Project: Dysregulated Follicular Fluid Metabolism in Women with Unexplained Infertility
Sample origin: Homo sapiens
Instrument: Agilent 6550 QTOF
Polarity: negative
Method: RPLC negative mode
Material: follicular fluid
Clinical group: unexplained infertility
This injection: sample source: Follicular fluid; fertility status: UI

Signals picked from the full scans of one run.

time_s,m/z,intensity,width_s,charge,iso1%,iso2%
215,182.987,2.8e2,9,-,-,-
216,234.929,8.7e2,43,-,-,-
216,142.948,5.5e2,62,-,-,-
216,276.991,4.1e2,10,-,-,-
216,373.009,3.5e2,11,-,-,-
216,200.920,3.3e2,10,-,-,-
216,310.914,3.2e2,4,-,-,-
218,258.822,5.8e2,27,-,-,-
218,213.019,3.0e2,9,-,-,-
218,326.989,2.7e2,9,-,-,-
219,260.788,3.9e2,13,-,-,-
219,190.889,3.1e2,19,-,-,-
220,136.863,5.3e2,11,-,-,-
220,268.913,5.1e2,19,-,-,-
220,266.798,3.6e2,7,-,-,-
220,313.878,3.2e2,12,-,-,-
222,272.994,2.8e2,8,-,-,-
223,234.930,8.5e2,11,-,-,-
223,170.987,5.1e2,9,-,-,-
223,216.988,5.0e2,13,-,-,-
223,264.779,4.2e2,10,-,-,-
223,332.917,3.3e2,16,-,-,-
223,286.910,3.1e2,11,-,-,-
223,214.918,2.5e2,10,-,-,-
224,330.982,5.0e2,7,-,-,-
225,132.920,1.2e3,73,-,-,-
225,302.989,5.0e2,12,-,-,-
225,261.812,3.7e2,19,-,-,-
225,112.983,3.2e2,13,-,-,-
225,200.997,3.2e2,9,-,-,-
226,177.842,5.6e2,44,-,-,-
226,282.982,4.8e2,7,-,-,-
226,311.881,3.0e2,12,-,-,-
226,350.998,2.7e2,11,-,-,-
227,208.902,7.7e2,33,-,-,-
227,179.841,4.3e2,9,-,-,-
227,340.994,3.5e2,15,-,-,-
227,182.953,3.3e2,9,-,-,-
227,291.007,3.3e2,8,-,-,-
227,247.000,3.0e2,8,-,-,-
